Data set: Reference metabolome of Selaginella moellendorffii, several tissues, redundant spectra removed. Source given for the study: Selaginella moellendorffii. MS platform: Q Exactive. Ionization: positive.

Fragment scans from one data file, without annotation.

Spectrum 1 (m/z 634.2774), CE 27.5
634.2760 999
163.0390 920
220.0969 876
72.0816 114
112.1125 102
70.0660 74
145.0287 53
84.0814 45
165.0545 43
129.1387 34
237.0917 32
135.0444 28

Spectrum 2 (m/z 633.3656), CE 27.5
317.1860 999
218.1414 631
186.0914 420
187.0993 286
160.0757 149
633.3651 63

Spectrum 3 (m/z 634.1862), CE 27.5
292.0695 999

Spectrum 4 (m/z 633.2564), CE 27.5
204.1019 999
170.0963 395
334.1175 352
162.0544 339
282.1333 301
229.0608 227
633.2587 197
189.0659 192
162.0914 189
222.1131 172
498.1928 153
171.1020 108
301.1182 100
352.1297 96
144.0804 76
291.1123 70
174.0544 61
203.1511 53
466.1885 53
167.0700 52
202.1449 50
255.1125 48
447.2682 48
510.6981 46
361.9463 45
212.1415 43
177.2192 42

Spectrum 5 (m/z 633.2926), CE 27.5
466.1974 999
633.2925 782
406.1763 596
170.0963 97
496.2067 90
329.1134 73
171.1026 56
202.1466 44
465.1905 43
603.2826 40
391.1548 36

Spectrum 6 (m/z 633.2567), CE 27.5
255.1129 999
301.1184 693
315.1338 169
162.0550 101
283.1080 98
227.1174 92
454.1975 69
241.0970 59
227.0819 51
240.0891 36
472.2078 33
112.0762 31

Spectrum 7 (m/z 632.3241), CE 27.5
186.0915 999
632.3226 571
160.0758 378
187.0993 257
218.1413 123
217.1333 61
170.0962 37

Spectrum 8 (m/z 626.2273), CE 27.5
175.0754 999
137.0598 507
163.0754 275
343.1539 196
325.1436 179
170.0963 95
131.0492 80
171.1005 71
464.1752 59
147.0806 58
119.0858 39

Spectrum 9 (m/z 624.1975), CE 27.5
136.0619 999
298.0970 272
163.0400 31

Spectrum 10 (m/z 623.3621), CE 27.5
349.1685 999
623.3619 585
331.1576 313
372.1871 36

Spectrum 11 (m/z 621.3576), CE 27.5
585.3799 999
186.0915 721
187.0991 269
218.1417 214
160.0756 203
269.2011 198
174.0913 108
170.0966 107
200.1069 90
232.1572 60
201.1167 55
203.1177 55
368.2108 51
201.1370 50
215.1177 42
217.1341 38
171.1046 32

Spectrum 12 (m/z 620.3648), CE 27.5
405.2654 999
93.0707 994
67.0551 786
423.2720 739
81.0702 599
95.0863 524
53.9521 438

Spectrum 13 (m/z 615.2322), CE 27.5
615.2307 999
436.1727 229
116.0531 197
308.0408 191
379.1148 97
268.0459 81
280.0460 78
587.2357 69
88.0222 68
282.0623 61
70.0660 44
163.0394 39
424.1720 38
72.0816 31
282.0258 27
177.0548 25
327.0817 24
310.0576 23
121.0286 21
220.0967 21
359.0054 19
59.9911 16
84.0815 15
410.1571 15
453.1991 15
265.1556 14
113.1078 9
86.0972 8
266.0674 8
283.0684 8
122.0321 7

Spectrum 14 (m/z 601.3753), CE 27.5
186.0915 999
601.3750 977
160.0757 372
187.0993 357
285.1962 302
218.1415 266
217.1335 97
174.0916 95
200.1073 58
203.1184 49
215.1173 45
317.1850 45
202.1086 41

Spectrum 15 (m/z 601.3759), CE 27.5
186.0915 999
601.3776 879
187.0991 368
160.0756 304
218.1414 260
285.1967 227
151.0388 146
309.1964 96
217.1339 87
174.0912 86
105.0703 39
58.0659 38
200.1073 35
225.0921 35
60.0818 34
131.0493 34
233.1282 32

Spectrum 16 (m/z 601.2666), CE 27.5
283.1441 999
265.1335 391
601.2645 74
317.1125 46

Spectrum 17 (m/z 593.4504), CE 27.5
297.2285 999
226.1550 308
72.0816 129
84.0563 110

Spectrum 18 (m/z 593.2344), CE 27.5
163.0390 999
593.2342 690
72.0816 496
234.1125 302
89.1079 180
251.1388 154
145.0284 54
135.0442 35

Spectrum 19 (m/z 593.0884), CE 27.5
250.9719 999

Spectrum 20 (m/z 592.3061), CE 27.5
308.0907 999
76.0223 763
162.0221 600
285.2219 200
179.0486 196
189.1276 147
473.5083 113
559.8374 110
507.2252 96
201.1276 89
177.0547 88
141.9679 80
144.0119 80
229.1595 79

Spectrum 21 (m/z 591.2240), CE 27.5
351.1226 999
319.0971 477
276.0792 364
321.1111 345
119.0494 333
91.0548 184
289.0865 150
167.0706 111
147.0439 107
352.1251 97
273.0945 95
589.2416 94
62.0902 85
320.1068 85
211.1587 83
145.0302 79
74.9143 77
521.9363 77

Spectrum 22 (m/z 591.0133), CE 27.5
248.8965 999
94.9302 407
206.8860 231

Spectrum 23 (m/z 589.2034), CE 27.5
72.0816 999
589.2025 984
321.0392 202
310.0710 185
312.0869 138
366.1340 112
338.0662 110
392.1121 103
339.0506 90
572.1738 79
350.0667 74
518.1290 71
410.1235 64
364.1177 63
409.1389 63
163.0391 38
282.0763 37
356.0773 37
89.1078 32

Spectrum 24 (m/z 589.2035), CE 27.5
589.2028 999
72.0816 373
312.0867 368
338.0656 300
366.1338 257
356.0760 223
310.0708 186
518.1289 154
410.1227 101
163.0393 95
392.1123 74
364.1180 61
252.9800 52
234.9688 45
572.1764 41
397.0239 37
321.0394 26
202.0869 13

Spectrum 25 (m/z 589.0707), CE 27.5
277.0006 999
174.9689 748
198.9690 733
234.9900 533
186.9689 518
216.9795 425
397.0432 406
589.0688 400
427.0168 350
210.9691 222
200.9847 215
132.9585 178
158.9736 145
306.9749 137
409.0056 124
307.0118 111
228.9798 101
337.0212 93
366.9953 90
202.9642 86
244.9750 84
289.0010 71
170.9743 64
571.1368 64
157.0345 61
176.9851 56
204.9796 53
245.0506 48
318.9748 48
192.9789 47
264.9672 38
288.9682 35

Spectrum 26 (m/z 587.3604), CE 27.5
186.0915 999
587.3598 827
160.0758 373
187.0993 361
218.1415 248
215.1181 79
217.1337 73
170.0967 36
134.0967 32

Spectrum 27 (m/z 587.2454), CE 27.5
188.0706 999
205.0973 430
146.0601 351
143.0689 87
144.0816 60
159.0920 45
98.0720 37
70.0658 34

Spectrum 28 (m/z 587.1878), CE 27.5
337.0343 999
587.1887 172
499.0872 86
291.0288 40
72.0816 36

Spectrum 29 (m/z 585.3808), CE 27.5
186.0915 999
585.3803 902
160.0758 356
187.0994 334
218.1416 226
174.0915 77
217.1335 67
200.1076 60
170.0963 52

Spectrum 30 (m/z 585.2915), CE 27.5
333.1443 999
585.2922 912
234.0759 646
193.0862 103
236.1285 80
276.0869 78
72.0816 72
211.0960 71
207.0650 68
212.0998 57
194.0892 54
175.0386 51
165.0548 48
293.1856 42
112.1121 41
123.0442 38
163.0391 33
257.0913 31
